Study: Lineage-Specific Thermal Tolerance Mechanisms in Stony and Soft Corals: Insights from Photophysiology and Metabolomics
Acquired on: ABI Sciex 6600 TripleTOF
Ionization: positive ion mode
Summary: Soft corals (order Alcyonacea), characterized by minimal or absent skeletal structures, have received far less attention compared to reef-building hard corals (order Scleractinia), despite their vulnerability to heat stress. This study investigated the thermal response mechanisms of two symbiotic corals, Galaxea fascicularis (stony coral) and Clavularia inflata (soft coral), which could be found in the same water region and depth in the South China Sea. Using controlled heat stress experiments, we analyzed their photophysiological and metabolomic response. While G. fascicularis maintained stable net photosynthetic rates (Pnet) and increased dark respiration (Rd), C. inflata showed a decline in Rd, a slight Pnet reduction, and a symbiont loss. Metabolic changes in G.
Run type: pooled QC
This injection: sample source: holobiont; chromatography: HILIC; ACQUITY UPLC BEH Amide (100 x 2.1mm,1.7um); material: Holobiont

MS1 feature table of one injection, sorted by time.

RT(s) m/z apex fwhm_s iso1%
65 139.087 3.6e6 9 -
65 160.087 3.3e6 29 -
65 174.103 2.9e6 32 -
65 187.098 2.7e6 30 -
65 253.145 2.7e6 17 -
65 125.107 2.0e6 36 -
65 451.329 2.0e6 8 -
65 452.167 1.9e6 12 -
65 126.103 1.7e6 28 -
65 521.188 1.6e6 14 -
65 333.166 1.4e6 7 -
65 184.087 1.3e6 6 -
65 316.199 1.2e6 4 -
66 469.835 2.9e6 5 50
66 752.604 2.9e6 16 -
66 938.662 2.5e6 7 65
66 400.379 2.4e6 6 -
66 586.557 2.0e6 18 -
66 354.337 1.5e6 5 -
66 226.082 1.4e6 12 -
66 653.230 1.1e6 7 -
66 251.103 1.1e6 5 -
66 350.277 8.7e6 5 12
66 264.218 6.1e6 7 -
66 108.056 4.3e6 215 -
66 195.123 2.9e6 7 -
66 305.211 2.1e6 5 -
66 215.104 2.0e6 55 -
66 99.081 1.4e6 22 -
66 605.570 1.3e6 13 -
66 269.226 1.1e6 4 -
66 173.133 1.1e6 6 -
67 402.394 8.5e6 7 27
67 769.277 5.3e6 22 42
67 767.622 4.3e6 19 -
67 421.308 2.9e6 9 -
67 113.071 2.7e6 81 -
67 496.157 2.7e6 13 -
67 482.395 2.6e6 26 -
67 137.082 2.4e6 81 -
67 174.078 1.9e6 31 -
67 105.070 1.6e6 14 -
67 127.073 1.5e6 53 -
67 95.086 1.3e6 7 -
67 187.107 1.3e6 4 -
67 178.134 1.3e6 4 -
67 177.088 1.2e6 7 -
67 668.272 1.1e6 18 -
68 155.010 7.5e6 10 -
68 123.055 4.8e6 5 -
68 514.167 2.7e6 10 -
68 312.326 2.4e6 6 -
68 450.187 2.4e6 14 -
68 438.335 2.1e6 9 -
68 293.211 1.7e6 7 -
68 819.291 1.7e6 57 -
68 215.180 1.7e6 9 -
68 110.097 1.6e6 20 -
68 277.216 1.6e6 11 -
68 475.193 1.6e6 13 -
68 753.607 1.5e6 12 -
68 450.335 1.4e6 5 -
68 529.207 1.4e6 5 -
68 507.369 1.4e6 4 -
68 464.167 1.1e6 5 -
68 75.055 1.1e6 10 -
68 98.984 1.5e7 10 -
68 424.319 1.4e7 9 24
68 429.274 6.1e6 9 26
68 378.166 3.0e6 8 -
68 813.578 2.0e6 7 -
68 495.296 1.4e6 4 -
68 136.112 1.3e6 60 -
68 731.339 1.3e6 7 -
68 328.321 1.2e6 3 -
68 229.195 1.1e6 5 -
69 410.303 3.0e6 11 -
69 530.493 2.0e6 14 -
69 396.287 1.6e6 9 -
69 363.252 1.3e6 11 -
69 398.327 1.3e6 9 -
70 162.103 4.4e6 33 -
70 316.321 4.2e6 7 -
70 454.365 3.1e6 26 -
70 496.193 2.8e6 16 -
70 491.848 2.8e6 7 -
70 189.114 2.7e6 27 -
70 418.389 2.4e6 7 -
70 450.379 2.2e6 14 -
70 704.225 1.8e6 71 -
70 450.151 1.6e6 19 -
70 403.284 1.6e6 12 -
70 403.161 1.5e6 18 -
70 369.264 1.4e6 3 -
70 539.289 1.4e6 13 -
70 687.281 1.1e6 5 -
70 393.277 1.5e7 10 23
70 500.361 1.4e7 5 44
70 878.569 8.4e6 26 55
70 306.134 3.6e6 9 -
70 291.061 2.6e6 8 -
70 427.353 2.5e6 29 -
70 415.259 1.3e6 3 -
71 593.276 1.2e7 5 38
71 710.557 8.8e6 11 49
71 563.204 1.4e6 19 -
72 548.504 2.6e6 18 -
72 284.295 2.5e6 9 -
72 785.611 2.0e6 9 -
72 523.378 1.9e6 7 -
72 308.118 1.5e6 11 -
72 529.383 1.4e6 3 -
72 164.082 1.4e6 61 -
72 534.488 1.3e6 6 -
72 125.082 8.4e6 92 -
72 126.078 7.8e6 91 -
72 139.098 2.7e6 37 -
72 228.124 1.6e6 15 -
73 379.261 1.1e7 11 24
73 390.358 3.4e6 9 -
73 288.290 3.2e6 7 -
73 114.066 2.8e6 74 -
73 178.098 1.4e6 26 -
73 265.119 1.2e6 7 -
73 275.088 1.1e6 5 -
74 239.149 4.8e6 9 -
74 164.093 2.9e6 29 -
74 203.129 1.1e6 13 -
74 355.248 3.8e6 7 -
74 513.861 1.4e6 6 -
74 508.327 1.4e6 6 -
74 173.035 1.2e6 12 -
74 542.224 1.1e6 10 -
74 110.060 1.1e6 4 -
75 598.430 1.3e7 12 38
75 522.375 9.7e6 7 63
75 576.447 8.9e6 13 40
75 443.166 3.8e6 13 -
75 786.623 2.3e6 9 53
75 513.191 1.8e6 18 -
75 515.366 1.5e6 7 -
75 438.156 1.4e6 18 -
75 230.248 1.3e6 5 -
76 256.264 1.1e7 8 17
76 758.593 5.6e6 9 53
76 760.607 4.1e6 9 44
76 277.180 3.3e6 7 -
76 272.258 3.3e6 7 -
76 696.542 2.9e6 13 53
76 411.140 1.4e6 9 -
76 805.275 1.1e6 5 -
76 488.214 1.1e6 5 -
76 238.109 1.1e6 5 -
76 240.124 1.0e6 9 -
76 185.092 4.3e6 7 -
76 400.415 3.1e6 9 -
76 756.577 2.0e6 12 55
76 243.098 1.7e6 11 -
76 762.622 1.5e6 6 -
76 805.333 1.2e6 8 -
77 512.188 6.4e6 18 -
77 782.509 4.1e6 10 44
77 333.129 2.5e6 8 -
77 288.253 1.9e6 11 -
77 316.285 1.7e6 11 -
77 392.145 1.5e6 20 -
77 285.243 1.4e6 13 -
77 314.277 1.4e6 12 -
78 386.399 7.6e6 9 25
78 544.889 4.8e6 9 -
78 717.237 3.3e6 69 35
78 123.067 2.4e6 77 -
78 151.098 2.4e6 46 -
78 188.093 2.3e6 30 -
78 305.245 1.7e6 9 -
78 226.109 1.4e6 21 -
78 523.472 1.4e6 7 -
78 119.061 1.3e6 10 -
78 163.087 1.2e6 16 -
78 190.134 1.2e6 9 -
78 163.123 1.2e6 9 -
78 213.088 1.2e6 15 -
78 184.087 1.1e6 14 -
78 521.456 1.1e6 8 -
78 734.593 1.0e7 8 43
78 784.525 4.0e6 12 41
78 396.140 3.5e6 16 -
78 565.245 3.2e6 8 -
78 694.243 2.0e6 54 -
78 226.071 1.3e6 9 -
78 191.129 1.2e6 10 -
79 732.578 7.9e6 9 44
79 764.640 7.1e6 9 48
79 370.368 2.1e6 5 -
79 300.290 2.1e6 17 -
80 544.388 7.6e6 8 22
80 730.562 6.3e6 10 46
80 562.432 4.3e6 13 29
80 397.125 1.7e6 15 -
80 574.432 1.6e6 11 -
